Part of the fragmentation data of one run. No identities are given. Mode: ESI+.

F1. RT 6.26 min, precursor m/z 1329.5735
211.1436; 13 / 527.3006; 11 / 1089.5085; 19 / 1209.5312; 16 / 1210.5339; 17 / 1269.5541; 34 / 1270.5459; 17 / 1271.5518; 24 / 1326.6255; 19 / 1329.5698; 100

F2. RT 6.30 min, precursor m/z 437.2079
204.0145; 9 / 235.0627; 10 / 253.0754; 9 / 261.0411; 13 / 265.0762; 13 / 279.0533; 12 / 297.0628; 14 / 307.1360; 20 / 353.1258; 11 / 437.2088; 100

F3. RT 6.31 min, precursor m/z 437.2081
235.0584; 12 / 253.0788; 15 / 259.0131; 12 / 261.0424; 14 / 279.0496; 26 / 297.0609; 32 / 307.1366; 17 / 315.0741; 13 / 435.2742; 11 / 437.2044; 100

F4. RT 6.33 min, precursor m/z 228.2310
105.0384; 4 / 127.0732; 4 / 138.1004; 6 / 140.9867; 6 / 149.0569; 12 / 150.0683; 4 / 163.9402; 13 / 181.9530; 4 / 186.9539; 6 / 228.2307; 100

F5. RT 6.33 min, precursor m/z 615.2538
95.0851; 8 / 105.0723; 6 / 263.9576; 6 / 319.2226; 19 / 337.1039; 100 / 338.1037; 28 / 339.1171; 7 / 425.3030; 7 / 595.3861; 8 / 613.3430; 6

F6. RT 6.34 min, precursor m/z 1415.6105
171.1197; 9 / 247.1471; 8 / 1235.5387; 10 / 1295.5629; 17 / 1296.5906; 14 / 1355.6083; 27 / 1356.5886; 15 / 1357.5793; 10 / 1358.6003; 10 / 1415.6094; 100

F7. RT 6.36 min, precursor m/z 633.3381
272.1272; 9 / 319.2269; 22 / 337.1022; 100 / 338.1056; 16 / 351.6529; 9 / 379.1598; 11 / 418.2097; 10 / 583.3566; 10 / 595.3940; 9 / 631.4103; 11

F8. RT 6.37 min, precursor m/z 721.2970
122.0775; 7 / 131.0846; 7 / 291.1934; 9 / 365.1344; 100 / 366.1387; 27 / 379.1505; 98 / 380.1509; 46 / 381.1146; 9 / 689.2903; 9 / 719.4514; 9

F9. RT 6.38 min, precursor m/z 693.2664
211.1620; 8 / 291.1953; 8 / 337.1033; 65 / 338.1044; 15 / 365.1332; 14 / 376.1998; 8 / 379.1495; 100 / 380.1533; 37 / 434.3036; 10 / 691.4467; 16

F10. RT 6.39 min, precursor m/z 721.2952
365.1343; 100 / 366.1373; 18 / 379.1514; 90 / 380.1518; 23 / 381.1600; 7 / 382.1115; 8 / 706.4763; 7 / 719.2923; 7 / 719.4007; 6 / 719.4537; 6

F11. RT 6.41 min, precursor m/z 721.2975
247.1999; 8 / 365.1347; 61 / 366.1372; 16 / 379.1496; 100 / 380.1509; 30 / 381.1085; 6 / 561.3739; 5 / 705.4781; 6 / 717.4863; 6 / 719.4247; 7

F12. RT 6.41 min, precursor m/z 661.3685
105.0357; 6 / 163.0763; 5 / 184.0704; 9 / 319.2187; 5 / 365.1358; 100 / 365.1963; 4 / 366.1390; 24 / 367.1495; 7 / 420.3473; 4 / 659.3785; 4

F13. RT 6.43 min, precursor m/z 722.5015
184.0712; 12 / 227.1228; 12 / 269.1510; 8 / 365.1357; 64 / 366.1414; 13 / 379.1505; 100 / 380.1535; 36 / 381.1027; 13 / 719.4294; 8 / 722.5033; 42

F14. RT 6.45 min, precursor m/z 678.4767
105.0314; 3 / 163.0761; 4 / 323.1796; 4 / 337.1031; 51 / 338.1034; 11 / 365.1344; 100 / 366.1378; 28 / 661.4472; 4 / 662.4601; 4 / 678.4792; 12

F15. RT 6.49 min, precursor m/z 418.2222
105.0322; 29 / 122.0804; 13 / 142.0676; 6 / 163.0742; 100 / 164.0755; 21 / 187.1288; 5 / 257.2245; 6 / 295.3233; 5 / 399.3033; 5 / 416.1877; 5

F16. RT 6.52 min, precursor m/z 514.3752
118.0873; 12 / 497.3411; 18 / 498.3408; 10 / 505.8638; 51 / 506.3651; 23 / 508.3335; 15 / 508.8375; 10 / 512.3201; 20 / 512.8206; 10 / 514.3748; 100

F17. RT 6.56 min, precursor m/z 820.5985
133.0861; 4 / 223.1523; 4 / 245.0729; 4 / 257.2491; 6 / 301.2716; 4 / 315.2831; 4 / 803.5681; 10 / 804.5717; 6 / 818.5934; 8 / 820.5987; 100

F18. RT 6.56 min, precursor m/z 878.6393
123.0843; 4 / 133.0838; 4 / 355.2561; 4 / 365.9172; 4 / 393.2044; 4 / 513.2993; 4 / 621.7448; 4 / 861.6110; 8 / 876.5469; 6 / 878.6415; 100

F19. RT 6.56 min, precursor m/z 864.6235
156.0970; 10 / 211.1215; 10 / 218.1261; 12 / 417.2467; 10 / 446.2929; 10 / 511.4092; 11 / 523.3340; 13 / 759.9452; 10 / 784.9868; 10 / 864.6205; 100

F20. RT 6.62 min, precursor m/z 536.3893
133.0846; 13 / 261.1079; 8 / 428.2579; 5 / 527.8758; 23 / 528.3797; 16 / 528.8738; 5 / 530.3506; 11 / 530.8541; 9 / 533.3924; 6 / 536.3908; 100

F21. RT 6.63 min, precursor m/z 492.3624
133.0851; 16 / 392.7482; 12 / 393.2530; 8 / 395.2276; 8 / 483.8493; 68 / 484.3501; 52 / 484.8539; 25 / 486.3275; 19 / 486.8326; 19 / 492.3625; 100

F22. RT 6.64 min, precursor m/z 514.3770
133.0833; 7 / 495.3875; 24 / 496.3925; 8 / 505.8631; 30 / 506.3659; 9 / 506.8664; 8 / 508.3439; 11 / 508.8456; 7 / 512.4157; 100 / 514.3757; 48

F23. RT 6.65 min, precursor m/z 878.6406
111.1156; 3 / 133.0845; 4 / 177.1112; 3 / 221.1393; 3 / 353.2177; 2 / 679.4111; 2 / 781.5270; 3 / 861.6155; 3 / 862.6243; 3 / 878.6409; 100

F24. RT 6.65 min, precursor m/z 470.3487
370.7380; 14 / 451.3628; 84 / 452.3636; 17 / 461.8352; 48 / 462.3372; 30 / 462.8328; 14 / 464.3146; 32 / 464.8120; 13 / 468.3885; 100 / 470.3508; 46

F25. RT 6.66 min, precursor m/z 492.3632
133.0832; 17 / 392.7468; 8 / 483.8492; 72 / 484.3505; 33 / 484.8447; 35 / 486.3237; 16 / 486.8282; 13 / 489.3242; 10 / 489.3617; 10 / 492.3614; 100

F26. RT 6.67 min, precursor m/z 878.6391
124.0788; 2 / 133.0848; 2 / 173.0966; 2 / 175.0982; 3 / 177.1093; 2 / 353.2093; 2 / 817.5864; 2 / 861.6049; 12 / 862.6105; 7 / 878.6408; 100

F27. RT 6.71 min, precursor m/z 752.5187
245.0697; 3 / 365.1241; 3 / 435.9042; 3 / 507.2320; 2 / 748.5684; 8 / 749.4294; 4 / 749.5671; 8 / 750.3871; 4 / 751.0125; 3 / 752.5219; 100

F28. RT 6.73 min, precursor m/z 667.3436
325.1977; 56 / 326.2004; 10 / 327.2014; 2 / 365.1338; 100 / 365.2195; 2 / 366.1399; 19 / 367.1405; 6 / 663.4639; 29 / 664.4651; 64 / 665.4705; 15

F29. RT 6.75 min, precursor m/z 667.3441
325.1972; 73 / 326.2005; 13 / 365.1358; 100 / 366.1377; 20 / 367.1420; 8 / 649.4398; 2 / 651.4528; 3 / 663.4647; 35 / 664.4688; 48 / 665.4718; 24

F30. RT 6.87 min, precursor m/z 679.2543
145.1027; 5 / 337.1035; 73 / 338.1025; 14 / 339.1172; 4 / 365.1354; 100 / 366.1402; 19 / 367.1352; 5 / 528.2077; 3 / 676.4588; 4 / 677.4435; 4

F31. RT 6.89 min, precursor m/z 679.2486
181.0221; 3 / 337.1021; 62 / 338.1072; 10 / 339.1104; 4 / 345.1516; 3 / 365.1344; 100 / 366.1370; 21 / 367.1380; 8 / 453.3390; 3 / 677.4351; 5

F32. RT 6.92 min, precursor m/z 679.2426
185.1297; 3 / 195.1107; 3 / 337.1044; 51 / 338.1017; 14 / 365.1361; 100 / 366.1370; 35 / 367.1438; 7 / 595.2924; 4 / 676.4633; 4 / 677.4851; 4

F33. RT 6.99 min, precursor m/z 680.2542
244.0469; 2 / 261.1195; 3 / 265.1605; 3 / 337.1040; 46 / 338.1062; 8 / 339.1122; 3 / 365.1349; 100 / 366.1373; 36 / 367.1445; 5 / 678.4542; 2

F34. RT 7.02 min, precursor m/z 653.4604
311.2592; 2 / 337.1040; 100 / 338.1075; 23 / 339.1079; 4 / 365.1349; 4 / 644.9481; 2 / 646.4604; 2 / 650.3955; 3 / 651.4094; 2 / 653.4626; 22

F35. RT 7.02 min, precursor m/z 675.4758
133.0868; 4 / 337.1031; 50 / 337.2048; 3 / 338.1064; 8 / 343.1470; 7 / 360.1771; 3 / 365.1345; 100 / 366.1379; 9 / 636.4503; 3 / 675.4773; 9

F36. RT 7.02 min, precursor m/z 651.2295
133.0856; 4 / 163.0776; 5 / 221.1358; 4 / 337.1042; 100 / 338.1033; 20 / 365.1311; 4 / 644.9472; 9 / 645.4520; 6 / 645.9563; 5 / 649.3890; 4

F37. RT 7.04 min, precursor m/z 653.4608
99.0830; 2 / 261.1099; 3 / 327.2433; 2 / 337.1039; 100 / 338.1073; 17 / 339.1066; 8 / 365.1353; 11 / 366.1351; 4 / 622.9269; 4 / 653.4597; 19

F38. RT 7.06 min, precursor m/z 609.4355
102.0652; 9 / 133.0851; 16 / 163.0745; 30 / 164.0782; 11 / 221.1144; 19 / 395.3638; 24 / 531.3871; 25 / 600.9248; 10 / 601.4246; 12 / 609.4360; 100

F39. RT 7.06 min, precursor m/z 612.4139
267.1503; 20 / 337.1053; 60 / 395.3660; 60 / 396.3693; 18 / 531.3818; 45 / 600.9243; 18 / 609.4359; 88 / 609.9380; 100 / 610.4366; 34 / 612.4145; 95

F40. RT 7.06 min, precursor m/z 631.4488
163.0775; 4 / 261.1098; 39 / 262.1096; 7 / 287.0851; 5 / 409.1244; 44 / 410.1321; 15 / 507.1964; 9 / 508.2050; 5 / 629.2343; 100 / 631.4517; 7

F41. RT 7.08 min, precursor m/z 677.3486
149.0618; 5 / 163.0706; 4 / 337.1036; 67 / 338.1051; 17 / 365.1348; 100 / 366.1374; 30 / 435.3238; 3 / 674.4175; 3 / 675.4628; 4 / 677.3473; 17

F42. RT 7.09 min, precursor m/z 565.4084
133.0856; 4 / 177.1132; 7 / 261.1084; 6 / 337.1017; 6 / 535.3785; 8 / 556.8987; 32 / 557.3996; 19 / 557.9010; 11 / 559.3767; 5 / 565.4106; 100

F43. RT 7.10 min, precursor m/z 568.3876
133.0845; 17 / 365.1311; 13 / 556.8937; 23 / 557.3982; 22 / 558.3984; 14 / 559.3760; 18 / 565.4103; 70 / 565.9097; 100 / 566.4142; 73 / 568.3878; 99

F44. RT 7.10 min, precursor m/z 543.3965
133.0854; 12 / 177.1125; 10 / 333.1893; 9 / 337.1053; 9 / 377.1995; 6 / 534.8837; 47 / 535.3854; 32 / 537.3568; 17 / 540.4522; 6 / 543.3976; 100

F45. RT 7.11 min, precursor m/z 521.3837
133.0857; 12 / 329.3062; 9 / 414.7610; 8 / 512.8717; 65 / 513.3716; 25 / 513.8752; 24 / 514.3699; 10 / 515.3488; 32 / 515.8403; 11 / 521.3844; 100

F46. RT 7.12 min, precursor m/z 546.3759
337.1055; 24 / 534.8859; 46 / 535.3845; 43 / 535.8885; 19 / 537.3649; 21 / 537.8623; 28 / 543.3973; 85 / 543.8986; 79 / 544.3995; 30 / 546.3794; 100

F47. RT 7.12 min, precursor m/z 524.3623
133.0854; 16 / 221.1370; 16 / 512.8713; 43 / 513.3729; 36 / 513.8729; 24 / 515.3492; 36 / 515.8484; 23 / 521.3824; 49 / 521.8863; 78 / 524.3672; 100

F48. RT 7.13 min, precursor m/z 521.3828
102.0658; 5 / 133.0850; 7 / 177.1099; 5 / 512.8702; 41 / 513.3729; 28 / 513.8747; 16 / 514.3777; 7 / 515.3474; 23 / 515.8520; 6 / 521.3859; 100

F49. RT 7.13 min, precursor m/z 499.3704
133.0854; 12 / 177.1093; 8 / 221.1424; 10 / 305.7454; 7 / 490.8582; 91 / 491.3582; 39 / 491.8580; 18 / 493.3351; 20 / 493.8421; 18 / 499.3706; 100

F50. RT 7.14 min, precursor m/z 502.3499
133.0840; 17 / 490.8570; 86 / 491.3573; 47 / 491.8563; 34 / 493.3331; 35 / 493.8372; 35 / 494.3412; 16 / 499.3682; 100 / 499.8717; 65 / 502.3508; 84

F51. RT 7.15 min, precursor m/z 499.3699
133.0838; 8 / 177.1114; 7 / 392.7466; 5 / 490.8569; 76 / 491.3593; 50 / 491.8582; 7 / 492.3590; 5 / 493.3369; 18 / 493.8370; 12 / 499.3705; 100

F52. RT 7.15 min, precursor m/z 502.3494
490.8568; 58 / 491.3586; 77 / 491.8592; 28 / 493.3343; 83 / 493.8368; 31 / 494.3387; 14 / 499.3708; 80 / 499.8717; 66 / 500.3719; 36 / 502.3468; 100

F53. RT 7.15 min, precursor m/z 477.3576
133.0842; 10 / 221.1346; 10 / 370.7341; 10 / 468.8429; 100 / 469.3449; 50 / 469.8454; 25 / 471.3230; 36 / 471.8231; 15 / 472.3232; 13 / 477.3564; 77

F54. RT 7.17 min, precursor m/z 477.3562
133.0832; 11 / 276.1515; 7 / 362.2206; 6 / 460.3290; 6 / 468.8456; 100 / 469.3450; 33 / 469.8466; 11 / 471.3210; 30 / 471.8230; 13 / 477.3582; 70

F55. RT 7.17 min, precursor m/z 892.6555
133.0874; 3 / 177.1104; 4 / 183.9684; 2 / 285.2762; 3 / 329.3039; 2 / 832.8708; 2 / 875.6362; 9 / 876.6378; 4 / 877.6245; 3 / 892.6572; 100

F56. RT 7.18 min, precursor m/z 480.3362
468.8457; 87 / 469.3447; 83 / 469.8402; 22 / 471.3200; 100 / 471.8210; 45 / 472.3320; 21 / 477.3564; 79 / 477.8585; 39 / 478.3642; 37 / 480.3383; 47

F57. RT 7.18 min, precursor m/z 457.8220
340.2097; 19 / 351.1976; 26 / 351.6977; 17 / 446.8298; 67 / 447.3311; 50 / 449.3081; 100 / 449.8089; 34 / 455.3465; 36 / 455.8491; 20 / 457.8219; 92

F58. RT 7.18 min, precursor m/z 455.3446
133.0841; 13 / 325.2915; 9 / 348.7253; 13 / 351.1963; 12 / 446.8314; 100 / 447.3305; 52 / 447.8314; 13 / 449.3085; 54 / 449.8091; 15 / 455.3450; 46

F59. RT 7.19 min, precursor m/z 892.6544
133.0866; 2 / 177.1103; 2 / 221.1364; 2 / 285.2846; 2 / 329.2990; 2 / 620.6155; 2 / 875.6310; 10 / 876.6287; 4 / 877.6324; 2 / 892.6577; 100

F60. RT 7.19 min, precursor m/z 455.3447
133.0830; 11 / 177.1124; 7 / 340.2126; 10 / 348.7225; 10 / 446.8291; 100 / 447.3320; 47 / 447.8300; 17 / 449.3088; 51 / 449.8139; 19 / 455.3440; 43

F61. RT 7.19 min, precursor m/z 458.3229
131.0687; 31 / 133.0842; 20 / 351.1996; 32 / 446.8320; 60 / 447.3295; 51 / 447.8264; 29 / 449.3088; 100 / 449.8097; 30 / 455.8447; 27 / 458.3227; 54

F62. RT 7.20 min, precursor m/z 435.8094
318.6964; 18 / 329.1854; 33 / 424.8170; 52 / 425.3238; 43 / 427.2962; 100 / 427.7975; 41 / 428.3027; 18 / 433.3356; 18 / 433.8291; 22 / 435.8073; 42

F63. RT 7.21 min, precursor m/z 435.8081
329.1837; 30 / 424.8183; 32 / 425.3132; 31 / 425.8163; 27 / 426.3264; 19 / 427.2936; 100 / 427.7966; 27 / 428.3056; 35 / 433.3305; 19 / 435.8063; 47

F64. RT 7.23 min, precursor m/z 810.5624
109.0671; 6 / 123.1240; 5 / 141.1142; 5 / 307.2559; 7 / 499.2176; 6 / 518.3339; 5 / 789.5764; 7 / 806.6082; 15 / 807.6148; 15 / 810.5597; 100

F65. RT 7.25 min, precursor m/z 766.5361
422.3712; 4 / 449.2974; 16 / 457.3394; 5 / 542.6199; 5 / 585.6783; 5 / 745.5626; 5 / 762.5798; 18 / 763.5821; 9 / 764.4980; 5 / 766.5363; 100

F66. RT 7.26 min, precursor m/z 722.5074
105.0316; 3 / 256.1575; 3 / 381.1072; 6 / 699.4648; 3 / 702.5193; 3 / 718.5502; 13 / 719.4268; 3 / 719.5631; 10 / 719.9724; 5 / 722.5099; 100

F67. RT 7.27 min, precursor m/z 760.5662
223.1554; 79 / 291.0986; 76 / 365.1360; 100 / 375.2136; 85 / 383.2510; 76 / 425.1833; 76 / 488.8029; 82 / 673.4316; 97 / 743.5329; 100 / 758.4410; 82

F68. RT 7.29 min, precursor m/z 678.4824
149.0545; 3 / 337.1037; 60 / 338.1064; 15 / 339.1108; 3 / 365.1336; 100 / 365.2144; 3 / 366.1357; 27 / 367.1437; 3 / 675.5337; 5 / 678.4833; 67

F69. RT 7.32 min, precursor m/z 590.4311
171.1224; 5 / 199.1324; 6 / 226.9253; 7 / 283.2655; 5 / 315.1932; 5 / 414.0289; 5 / 473.3406; 5 / 526.0944; 5 / 570.4455; 6 / 590.4318; 100

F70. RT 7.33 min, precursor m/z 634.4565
135.0476; 29 / 146.0935; 28 / 227.0301; 30 / 234.0879; 28 / 277.2116; 28 / 337.1041; 100 / 337.2051; 28 / 338.1118; 39 / 631.4399; 37 / 634.4651; 84

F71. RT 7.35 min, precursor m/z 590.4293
115.0415; 30 / 147.1192; 29 / 157.1197; 29 / 251.1704; 27 / 278.2454; 27 / 283.2636; 36 / 295.2196; 26 / 365.1366; 30 / 451.3139; 28 / 590.4353; 100

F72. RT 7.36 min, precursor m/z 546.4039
107.0481; 12 / 209.1531; 14 / 214.1423; 11 / 233.0779; 19 / 269.1412; 11 / 313.2617; 14 / 337.1002; 33 / 466.0369; 11 / 543.4532; 19 / 546.4049; 100

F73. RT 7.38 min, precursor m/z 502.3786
99.0830; 7 / 104.9948; 7 / 112.0923; 7 / 201.1460; 7 / 236.0629; 7 / 247.2002; 7 / 417.2061; 7 / 428.7694; 7 / 499.4265; 8 / 502.3779; 100

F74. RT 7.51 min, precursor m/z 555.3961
221.1360; 16 / 309.2784; 99 / 310.2817; 25 / 311.2838; 11 / 546.8831; 36 / 547.3876; 24 / 548.3859; 16 / 549.8564; 15 / 553.3777; 21 / 555.3949; 100

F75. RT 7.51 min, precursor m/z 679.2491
98.0685; 2 / 145.1003; 3 / 337.1041; 53 / 338.1090; 11 / 339.1039; 5 / 340.1099; 2 / 365.1355; 100 / 366.1381; 23 / 367.1452; 3 / 677.4077; 3

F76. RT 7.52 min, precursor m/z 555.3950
177.1121; 14 / 309.2781; 51 / 310.2825; 32 / 537.4271; 12 / 547.3813; 26 / 547.8928; 13 / 549.3674; 14 / 549.8594; 12 / 549.8921; 13 / 555.3951; 100

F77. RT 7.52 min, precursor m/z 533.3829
309.2764; 100 / 310.2801; 38 / 456.4004; 10 / 524.8708; 18 / 525.3699; 25 / 525.8785; 19 / 527.3486; 25 / 527.8561; 22 / 531.3540; 10 / 533.3838; 71

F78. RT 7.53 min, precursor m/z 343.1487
105.0333; 56 / 106.0347; 4 / 116.0759; 5 / 149.1320; 4 / 162.9950; 4 / 163.0739; 100 / 164.0777; 12 / 165.0804; 4 / 272.0782; 4 / 341.2621; 5

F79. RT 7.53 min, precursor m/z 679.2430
122.0806; 2 / 327.0060; 2 / 337.1037; 44 / 338.1081; 7 / 339.1088; 3 / 343.1599; 2 / 365.1340; 100 / 366.1376; 24 / 366.2255; 2 / 367.1363; 3

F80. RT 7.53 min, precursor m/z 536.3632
177.1113; 25 / 261.1107; 19 / 309.2772; 93 / 310.2785; 25 / 525.3738; 35 / 527.3399; 26 / 533.3845; 30 / 533.8863; 62 / 534.3871; 34 / 536.3604; 100

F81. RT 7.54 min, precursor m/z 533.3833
309.2755; 48 / 310.2788; 17 / 337.1098; 12 / 524.8732; 30 / 525.3749; 21 / 525.8763; 11 / 527.3411; 19 / 527.8535; 15 / 528.3580; 13 / 533.3810; 100

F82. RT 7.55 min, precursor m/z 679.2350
154.0915; 2 / 163.0751; 2 / 337.1024; 58 / 338.1049; 12 / 341.2656; 2 / 365.1348; 100 / 366.1373; 27 / 367.1350; 6 / 586.1113; 2 / 632.4438; 3

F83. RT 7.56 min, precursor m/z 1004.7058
131.0846; 6 / 196.1249; 8 / 262.1777; 6 / 309.2775; 66 / 310.2793; 20 / 523.3571; 10 / 661.8781; 7 / 867.3363; 6 / 987.6860; 16 / 1004.7115; 100

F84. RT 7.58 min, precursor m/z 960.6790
243.1163; 6 / 291.2581; 4 / 309.2787; 55 / 310.2802; 14 / 311.2794; 6 / 337.1028; 5 / 353.3053; 5 / 943.6707; 6 / 944.6587; 7 / 960.6825; 100

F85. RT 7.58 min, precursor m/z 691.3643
337.1005; 6 / 353.0736; 6 / 365.1316; 11 / 381.1080; 6 / 391.1339; 6 / 522.3542; 6 / 571.4199; 20 / 591.4230; 6 / 689.4948; 10 / 691.3674; 100

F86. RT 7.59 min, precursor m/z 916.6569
133.0831; 11 / 309.2764; 88 / 310.2801; 13 / 321.9356; 7 / 451.9530; 7 / 515.9564; 6 / 545.9673; 6 / 677.9779; 7 / 789.9929; 14 / 916.6556; 100

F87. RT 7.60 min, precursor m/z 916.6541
161.1297; 5 / 229.9201; 6 / 309.2782; 72 / 310.2813; 13 / 311.2852; 7 / 677.9761; 8 / 789.9870; 10 / 899.6281; 9 / 900.6310; 7 / 916.6522; 100

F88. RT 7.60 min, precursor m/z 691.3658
239.0807; 8 / 353.1508; 10 / 381.1016; 9 / 483.3631; 8 / 571.4138; 35 / 572.4340; 13 / 687.5430; 14 / 688.5494; 10 / 689.4501; 13 / 691.3681; 100

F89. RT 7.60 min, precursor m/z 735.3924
142.9410; 9 / 239.0826; 8 / 271.1510; 8 / 338.3486; 9 / 391.0708; 8 / 615.4436; 30 / 616.4357; 10 / 633.4446; 10 / 655.5170; 10 / 735.3909; 100

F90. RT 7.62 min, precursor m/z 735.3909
121.1051; 9 / 122.0798; 11 / 435.2946; 12 / 460.2653; 9 / 567.3769; 14 / 615.4409; 36 / 616.4424; 12 / 634.4497; 11 / 635.4679; 20 / 735.3945; 100

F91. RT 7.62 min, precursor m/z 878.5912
142.1151; 9 / 230.0958; 9 / 309.2717; 11 / 365.1364; 26 / 366.1331; 9 / 781.5209; 9 / 874.6082; 13 / 875.6380; 14 / 876.6160; 14 / 878.5884; 100

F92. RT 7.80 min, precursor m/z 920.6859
247.9309; 28 / 321.9250; 24 / 339.9374; 23 / 453.9462; 18 / 545.9586; 20 / 565.9652; 42 / 657.9692; 19 / 677.9781; 78 / 789.9945; 54 / 920.6906; 100

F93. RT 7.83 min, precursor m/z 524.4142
209.1159; 23 / 216.9328; 19 / 217.1730; 24 / 233.1762; 18 / 479.3976; 21 / 491.3820; 29 / 521.2197; 23 / 521.3427; 100 / 522.3506; 24 / 524.4068; 88

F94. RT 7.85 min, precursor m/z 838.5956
173.1517; 10 / 337.1039; 10 / 366.1343; 13 / 426.4591; 10 / 523.3591; 52 / 524.3604; 27 / 834.6389; 13 / 835.5177; 11 / 836.6161; 11 / 838.5958; 100

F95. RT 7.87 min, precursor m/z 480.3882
139.0740; 36 / 141.1113; 100 / 177.1112; 61 / 239.1485; 75 / 272.2650; 34 / 283.1663; 34 / 330.3038; 39 / 435.3633; 63 / 463.3875; 58 / 480.3876; 66

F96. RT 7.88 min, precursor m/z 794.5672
117.0934; 14 / 121.0656; 13 / 257.2499; 13 / 365.1290; 18 / 419.3571; 13 / 646.0206; 13 / 790.6090; 14 / 791.5403; 17 / 791.6180; 20 / 794.5677; 100

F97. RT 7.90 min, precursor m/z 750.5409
141.0575; 9 / 238.0312; 10 / 291.1290; 10 / 309.2141; 10 / 433.3181; 11 / 545.3605; 10 / 689.8960; 10 / 746.5916; 21 / 747.1039; 10 / 750.5432; 100

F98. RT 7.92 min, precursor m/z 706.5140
127.0775; 2 / 133.0907; 2 / 163.0772; 3 / 337.1012; 2 / 365.1346; 100 / 366.1358; 14 / 367.1456; 4 / 702.5568; 2 / 703.5586; 2 / 706.5106; 21

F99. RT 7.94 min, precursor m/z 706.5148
105.0343; 3 / 169.1022; 3 / 365.1348; 100 / 366.1378; 23 / 366.2063; 3 / 367.1454; 4 / 685.5475; 3 / 686.5421; 3 / 703.5562; 3 / 706.5170; 12

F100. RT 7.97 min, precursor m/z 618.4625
134.0719; 7 / 173.0888; 7 / 177.0556; 7 / 207.0279; 7 / 261.1066; 7 / 337.1068; 15 / 349.1816; 7 / 597.4769; 7 / 615.5143; 9 / 618.4613; 100

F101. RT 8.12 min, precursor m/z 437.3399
109.1029; 9 / 123.0852; 10 / 145.0982; 10 / 176.1125; 9 / 183.1171; 9 / 219.0726; 9 / 228.1456; 9 / 307.2419; 9 / 393.3344; 9 / 437.3406; 100

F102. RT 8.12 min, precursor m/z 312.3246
105.0339; 16 / 123.0732; 7 / 135.0820; 8 / 149.0583; 27 / 183.1359; 6 / 257.1541; 6 / 275.1990; 7 / 294.9030; 7 / 310.3197; 6 / 312.3250; 100

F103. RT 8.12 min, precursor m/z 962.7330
173.1530; 8 / 231.1962; 15 / 261.1387; 7 / 365.1284; 11 / 437.3458; 7 / 505.3352; 11 / 575.3125; 7 / 745.5231; 9 / 945.7134; 10 / 962.7365; 100

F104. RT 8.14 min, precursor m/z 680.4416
175.0772; 3 / 337.1043; 47 / 337.1851; 3 / 338.1064; 17 / 339.1028; 3 / 365.1349; 100 / 366.1385; 30 / 367.1396; 3 / 631.4246; 3 / 680.4399; 9

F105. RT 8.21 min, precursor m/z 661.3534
229.1401; 14 / 243.1222; 10 / 313.2757; 11 / 365.1417; 11 / 467.3742; 13 / 513.3830; 10 / 541.4066; 26 / 542.4084; 11 / 659.4841; 24 / 661.3597; 100

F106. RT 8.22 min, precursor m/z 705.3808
99.0434; 3 / 105.0338; 5 / 163.0736; 5 / 239.0874; 4 / 343.1547; 4 / 365.1354; 100 / 366.1371; 27 / 585.4373; 10 / 586.4336; 5 / 705.3804; 29

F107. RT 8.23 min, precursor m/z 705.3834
163.0723; 6 / 343.1520; 4 / 344.1642; 2 / 365.1359; 100 / 366.1388; 23 / 367.1407; 4 / 585.4332; 7 / 586.4362; 3 / 703.4725; 3 / 705.3811; 34

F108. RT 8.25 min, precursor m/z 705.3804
105.0309; 4 / 163.0743; 3 / 343.1472; 3 / 365.1340; 100 / 366.1398; 16 / 367.1417; 4 / 585.4320; 9 / 587.4406; 3 / 687.6626; 3 / 705.3825; 32

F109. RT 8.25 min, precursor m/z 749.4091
141.1118; 11 / 173.1566; 9 / 231.1939; 10 / 283.1159; 15 / 629.4606; 22 / 647.4684; 14 / 648.4645; 14 / 649.4738; 10 / 747.4575; 9 / 749.4099; 100

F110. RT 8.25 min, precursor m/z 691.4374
109.0988; 30 / 125.0956; 52 / 227.1261; 73 / 397.2205; 83 / 398.2221; 29 / 415.2334; 100 / 483.3660; 50 / 484.3709; 34 / 653.4595; 62 / 654.4677; 48

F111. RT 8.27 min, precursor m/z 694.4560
97.0995; 15 / 125.0954; 13 / 247.0470; 8 / 249.1100; 10 / 361.2355; 13 / 365.1257; 9 / 381.1108; 12 / 417.2312; 8 / 691.4757; 10 / 694.4556; 100

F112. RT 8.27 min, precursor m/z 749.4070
269.7136; 13 / 365.1323; 12 / 629.4528; 22 / 647.4852; 9 / 648.4730; 13 / 650.4803; 9 / 669.4899; 11 / 743.0591; 11 / 747.4617; 12 / 749.4108; 100

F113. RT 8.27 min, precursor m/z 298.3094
125.0962; 5 / 129.1004; 5 / 164.0296; 5 / 239.2423; 6 / 265.1475; 5 / 275.1496; 5 / 276.0507; 6 / 283.0277; 5 / 298.3109; 100

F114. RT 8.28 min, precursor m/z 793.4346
122.0805; 12 / 249.0384; 15 / 337.1061; 11 / 365.1284; 16 / 455.3517; 14 / 673.4836; 39 / 674.4852; 35 / 692.4964; 12 / 693.5051; 19 / 793.4344; 100

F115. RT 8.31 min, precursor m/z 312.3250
105.0331; 8 / 109.0984; 5 / 111.1158; 5 / 123.1153; 5 / 149.0591; 16 / 211.1795; 6 / 225.0932; 5 / 261.1552; 5 / 270.8239; 6 / 312.3241; 100

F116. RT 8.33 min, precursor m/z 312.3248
105.0293; 10 / 121.9642; 6 / 149.0578; 26 / 150.0561; 6 / 204.1886; 5 / 207.1396; 6 / 227.1697; 6 / 271.2622; 6 / 295.0568; 6 / 312.3258; 100

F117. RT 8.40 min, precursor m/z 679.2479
219.1404; 3 / 319.8694; 2 / 337.1034; 37 / 338.1092; 13 / 340.1139; 2 / 365.1357; 100 / 366.1363; 25 / 367.1339; 9 / 677.4554; 3 / 677.4894; 4

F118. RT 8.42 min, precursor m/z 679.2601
116.0673; 3 / 197.1202; 2 / 219.1404; 2 / 337.1029; 37 / 338.1056; 8 / 339.1097; 3 / 365.1355; 100 / 366.1394; 24 / 367.1440; 6 / 677.4675; 3

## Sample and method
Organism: Homo sapiens
Instrument: maXis
Study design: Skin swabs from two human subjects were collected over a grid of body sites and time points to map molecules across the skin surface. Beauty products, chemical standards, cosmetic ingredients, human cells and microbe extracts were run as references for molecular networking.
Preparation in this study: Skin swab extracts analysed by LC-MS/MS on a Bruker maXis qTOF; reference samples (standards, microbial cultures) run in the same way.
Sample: material: skin swab
Title: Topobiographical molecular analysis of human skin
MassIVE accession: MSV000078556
